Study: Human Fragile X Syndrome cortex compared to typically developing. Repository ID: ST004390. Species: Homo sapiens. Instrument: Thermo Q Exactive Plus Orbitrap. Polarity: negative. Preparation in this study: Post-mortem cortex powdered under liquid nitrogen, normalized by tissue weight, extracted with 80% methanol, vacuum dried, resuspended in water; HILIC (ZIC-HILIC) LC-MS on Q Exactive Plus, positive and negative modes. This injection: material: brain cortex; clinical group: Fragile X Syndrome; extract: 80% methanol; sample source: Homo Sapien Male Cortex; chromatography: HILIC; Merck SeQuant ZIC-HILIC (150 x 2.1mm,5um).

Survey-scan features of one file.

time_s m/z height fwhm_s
396 151.038 9.4e4 6
396 232.082 7.1e4 21
396 194.905 5.3e4 66
396 261.088 5.1e4 24
396 308.099 4.9e4 19
396 236.060 4.5e4 16
396 118.075 3.4e4 16
396 74.989 2.9e4 38
397 151.020 2.7e5 14
397 173.056 1.6e5 20
397 279.099 1.6e5 29
397 151.044 1.1e5 13
397 347.024 1.1e5 14
397 151.035 6.9e4 13
397 151.004 6.2e4 14
397 228.974 4.6e4 4
397 89.019 3.8e4 6
397 213.143 3.7e4 75
397 150.017 3.5e4 12
397 126.055 3.4e4 19
397 208.934 3.4e4 25
397 89.050 3.2e4 59
397 238.039 3.1e4 16
397 477.218 5.8e4 26
398 151.032 3.0e5 26
398 132.056 1.8e5 6
398 83.024 1.7e5 6
398 145.050 1.2e5 6
398 225.099 7.0e4 32
398 116.075 6.7e4 16
398 116.066 5.7e4 14
398 82.040 5.4e4 6
398 127.075 5.1e4 84
400 326.046 8.5e4 16
400 341.016 6.7e4 17
400 116.067 6.2e4 7
400 175.115 5.7e4 61
400 191.005 4.5e4 17
400 153.032 4.1e4 19
400 88.996 3.2e4 13
400 369.006 2.9e4 14
400 112.039 2.8e4 39
401 305.030 1.0e5 13
401 89.020 9.5e4 9
401 140.071 7.5e4 130
401 417.182 4.6e4 26
401 133.015 4.5e4 25
401 109.022 4.2e4 19
401 252.993 3.2e4 20
402 327.012 5.4e4 13
402 463.203 5.1e4 23
403 214.021 5.3e4 25
403 139.006 4.5e4 46
403 110.975 3.9e4 48
403 206.983 3.5e4 17
403 96.984 2.9e4 12
404 115.058 1.6e5 9
404 151.060 1.4e5 6
404 185.056 7.9e4 22
404 78.958 7.0e4 24
404 220.101 4.7e4 35
404 345.023 3.9e4 16
404 136.996 2.8e4 14
406 294.994 9.6e4 23
406 151.006 8.6e4 9
406 456.100 7.9e4 14
406 174.977 3.8e4 17
406 931.998 2.8e4 17
407 303.060 8.0e4 23
407 151.035 5.2e4 9
407 228.107 3.8e4 20
407 376.064 3.4e4 12
408 304.067 6.0e4 15
408 151.038 5.2e4 9
408 133.991 4.1e4 110
408 436.088 2.9e4 12
408 194.939 2.9e4 9
409 389.158 3.1e4 26
410 227.103 2.6e5 27
410 354.083 9.6e4 19
410 89.021 6.4e4 12
410 100.984 3.5e4 88
410 192.023 3.5e4 24
410 172.046 3.0e4 14
410 114.059 3.0e4 7
410 154.035 2.9e4 14
411 150.041 5.2e4 17
411 372.971 4.4e4 30
411 113.060 3.2e4 20
411 565.177 3.1e4 10
411 339.094 2.9e4 9
413 107.035 1.5e5 6
413 187.108 1.3e5 17
413 132.056 8.1e4 7
413 89.020 6.6e4 12
413 157.050 4.7e4 6
413 121.050 4.7e4 10
413 120.056 4.1e4 9
413 215.092 3.3e4 32
413 236.004 2.9e4 19
414 485.141 7.1e4 12
414 203.051 6.4e4 20
414 219.051 5.4e4 19
414 231.135 3.5e4 14
414 189.076 3.4e4 17
414 374.078 3.3e4 13
414 144.110 2.8e4 35
415 317.099 4.4e4 13
416 170.996 2.0e5 111
416 186.076 9.0e4 17
416 342.043 6.3e4 10
416 96.984 3.4e4 12
416 470.201 3.2e4 15
416 242.103 3.2e4 46
416 358.003 3.1e4 22
416 233.924 3.1e4 17
416 371.134 4.0e4 13
417 142.998 3.1e5 20
417 255.110 1.5e5 31
417 138.022 8.5e4 13
417 215.032 8.2e4 14
417 285.073 7.7e4 14
417 302.136 5.5e4 30
417 217.119 3.6e4 14
417 276.120 2.9e4 22
417 266.125 2.8e4 12
417 228.099 1.2e5 16
417 336.899 6.2e4 23
417 413.999 3.1e4 16
419 163.039 2.1e5 17
419 405.105 2.0e5 16
419 131.045 1.8e5 26
419 232.924 1.7e5 23
419 71.012 1.2e5 33
419 119.049 1.1e5 16
419 211.083 9.9e4 19
419 242.041 9.7e4 25
419 208.992 8.9e4 16
419 286.971 5.8e4 14
419 246.117 5.7e4 23
419 406.903 5.5e4 20
419 349.038 4.4e4 17
419 432.009 4.2e4 12
419 594.211 4.0e4 14
419 421.079 8.4e4 15
419 564.184 5.5e4 12
420 399.097 2.3e5 14
420 332.135 2.2e5 13
420 391.155 1.9e5 15
420 586.180 8.9e4 13
420 141.091 5.6e4 160
420 334.012 5.5e4 15
420 396.010 4.9e4 14
420 181.063 4.8e4 16
420 191.055 4.8e4 17
420 299.136 4.6e4 16
420 251.115 4.5e4 15
420 144.066 4.4e4 29
420 291.121 4.2e4 12
420 254.039 3.8e4 18
420 378.128 3.8e4 16
420 346.162 3.6e4 20
420 389.169 3.3e4 18
420 154.061 2.9e4 20
420 572.155 4.0e4 13
420 315.002 3.2e4 16
420 602.153 3.0e4 13
421 146.045 1.7e5 6
421 254.015 1.2e5 3
421 309.100 9.5e4 12
421 283.078 8.9e4 3
421 249.079 8.4e4 4
421 123.901 7.7e4 22
421 270.976 7.5e4 3
421 220.046 4.9e4 19
421 292.892 4.3e4 20
421 300.040 3.5e4 36
421 378.105 3.2e4 22
421 126.055 2.9e4 6
422 237.088 5.5e4 17
423 401.157 3.0e5 16
423 255.035 1.7e5 17
423 218.022 7.7e4 24
423 264.077 7.4e4 13
423 180.072 7.0e4 10
423 107.049 6.9e4 118
423 410.990 6.2e4 15
423 486.125 6.1e4 12
423 332.147 6.1e4 24
423 434.167 5.8e4 11
423 177.057 5.4e4 16
423 277.086 5.1e4 17
423 373.173 3.8e4 30
423 427.087 3.6e4 19
423 354.117 3.6e4 16
423 446.098 3.5e4 16
423 233.191 3.0e4 14
423 124.039 3.0e4 49
423 310.119 1.4e5 13
423 332.016 1.0e5 14
423 351.074 8.8e4 16
423 359.158 2.9e4 56
424 222.044 3.1e5 17
424 121.028 3.1e5 10
424 193.017 8.8e4 19
424 177.040 6.4e4 24
424 84.044 6.2e4 20
424 237.024 5.8e4 13
424 133.049 5.7e4 14
424 199.108 4.7e4 14
424 159.077 4.4e4 16
424 544.228 4.0e4 14
424 132.065 3.6e4 23
424 219.013 3.6e4 6
424 372.094 3.2e4 13
424 236.024 3.1e4 19
424 392.979 3.1e4 16
424 350.078 2.9e4 19
424 296.991 2.8e4 16
424 214.071 2.8e4 12
425 341.172 1.1e5 14
425 414.072 2.9e4 19
426 101.023 2.8e5 17
426 134.046 1.1e5 26
426 173.042 6.9e4 16
426 282.121 6.6e4 22
426 258.109 5.5e4 19
426 100.984 3.8e4 46
426 170.081 2.9e4 16
426 144.110 2.8e4 12
426 443.122 5.3e4 9
427 251.077 1.1e5 19
427 190.071 5.7e4 20
427 308.013 4.1e4 13
427 316.151 3.5e4 32
427 345.043 3.2e4 16
427 153.064 3.2e4 12
427 367.100 3.1e4 21
427 243.118 2.8e4 17
429 213.143 3.8e4 82
429 135.944 3.5e4 43
429 391.081 3.1e4 14
429 396.162 3.7e4 19
430 121.028 2.8e5 7
430 117.018 1.4e5 84
430 294.088 1.1e5 15
430 367.126 5.9e4 26
432 241.094 2.3e5 22
432 242.115 1.6e5 25
432 173.957 6.8e4 55
432 222.098 6.0e4 16
432 204.033 4.0e4 17
432 305.051 3.2e4 17
432 326.062 2.9e4 9
432 696.145 4.5e4 26
433 75.007 2.1e5 10
433 132.029 1.4e5 16
433 173.092 9.6e4 17
433 339.110 5.7e4 23
433 232.028 3.0e4 20
434 164.038 8.4e4 20
434 155.946 4.0e4 51
434 88.003 3.6e4 42
434 140.965 3.5e4 38
434 272.173 2.9e4 25
436 356.120 1.0e5 13
436 172.080 4.7e4 25
436 156.943 4.6e4 45
437 205.028 1.1e5 19
437 124.990 6.0e4 4
437 114.018 3.4e4 23
439 135.023 8.0e4 12
439 205.035 3.7e4 16
439 686.100 2.9e4 27
440 129.018 2.6e5 7
440 117.018 1.9e5 29
440 90.970 9.9e4 98
440 78.958 6.1e4 7
440 293.049 5.5e4 10
440 308.995 5.0e4 10
440 162.959 3.3e4 14
440 157.011 3.0e4 16
440 917.982 3.0e4 14
440 112.039 3.0e4 29
440 293.069 3.0e4 17
442 664.119 3.0e5 24
442 253.093 1.7e5 28
442 279.053 1.4e5 11
442 334.992 1.2e5 19
442 287.052 4.7e4 16
442 394.959 4.4e4 16
442 315.985 4.1e4 20
442 333.995 3.9e4 17
442 122.966 3.6e4 38
442 194.996 3.6e4 17
442 277.104 3.5e4 29
442 386.973 3.5e4 16
442 278.057 3.4e4 10
442 316.981 1.6e5 20
443 277.032 7.0e4 23
443 244.167 5.4e4 18
443 144.029 3.5e4 22
443 188.939 3.4e4 32
443 180.957 3.3e4 22
443 327.057 1.3e5 20
443 665.122 7.7e4 23
445 201.087 1.5e5 32
445 303.058 1.4e5 12
445 238.007 1.1e5 20
445 78.958 6.8e4 4
445 194.939 4.6e4 33
445 245.060 4.2e4 20
445 157.050 3.1e4 17
445 96.984 3.0e4 45
445 322.083 1.7e5 13
445 378.097 7.9e4 21
446 152.995 1.7e5 9
446 107.035 1.1e5 6
446 132.056 7.8e4 6
446 120.056 5.1e4 6
446 145.086 5.1e4 128
446 173.117 3.5e4 44
446 167.013 3.4e4 13
446 91.029 3.2e4 7
446 199.097 3.0e4 48
446 111.044 2.9e4 12
447 74.992 8.5e4 75
447 572.081 8.3e4 19
447 89.020 5.4e4 16
447 245.033 4.3e4 11
448 346.056 1.0e5 19
448 283.030 6.9e4 19
448 263.071 4.2e4 24
449 267.025 1.5e5 16
449 367.105 1.3e5 14
449 158.045 9.3e4 15
449 245.030 4.3e4 16
449 94.992 2.8e4 29
449 289.007 4.1e4 15
450 413.072 1.9e5 10
450 152.995 1.9e5 7
450 189.003 1.4e5 17
450 361.007 9.9e4 19
450 168.017 8.9e4 17
450 359.048 3.9e4 12
450 360.011 3.2e4 19
451 357.032 3.0e4 13
452 211.001 1.4e5 15
452 78.958 7.6e4 7
452 78.966 6.1e4 143
452 366.109 3.5e4 15
452 194.905 3.4e4 23
452 435.054 3.4e4 10
452 155.107 3.3e4 87
452 124.014 3.2e4 15
452 267.013 2.9e4 13
452 438.985 2.9e4 18
453 85.028 1.3e5 77
453 213.186 5.6e4 159
453 199.001 4.1e4 19
453 300.076 3.3e4 13
455 420.084 7.2e4 11
455 444.082 6.0e4 10
455 103.002 5.0e4 17
455 208.064 3.4e4 7
455 149.060 2.8e4 33
455 320.092 8.4e4 20
456 120.011 2.1e5 16
456 133.013 1.4e5 17
456 84.044 1.0e5 16
456 307.067 5.7e4 13
456 162.022 5.0e4 16
456 141.993 3.3e4 15
456 175.024 3.2e4 16
456 117.055 2.9e4 22
456 326.098 3.1e4 13
458 369.121 2.1e5 12
458 324.099 8.2e4 13
458 296.952 6.6e4 16
458 268.105 5.3e4 23
458 462.129 4.7e4 9
458 426.020 3.3e4 13
458 434.134 3.3e4 10
458 352.094 3.3e4 13
458 298.948 3.2e4 13
458 239.115 7.6e4 16
459 230.067 3.1e5 22
459 325.095 2.9e5 15
459 232.094 1.8e5 38
459 368.125 5.9e4 12
459 302.092 4.7e4 9
459 110.975 3.3e4 20
459 166.065 3.2e4 13
459 228.099 2.9e4 15
461 203.053 1.8e5 13
461 243.046 4.4e4 11
462 145.013 1.9e5 7
462 273.121 5.6e4 27
462 223.028 4.5e4 19
462 212.056 2.8e4 20
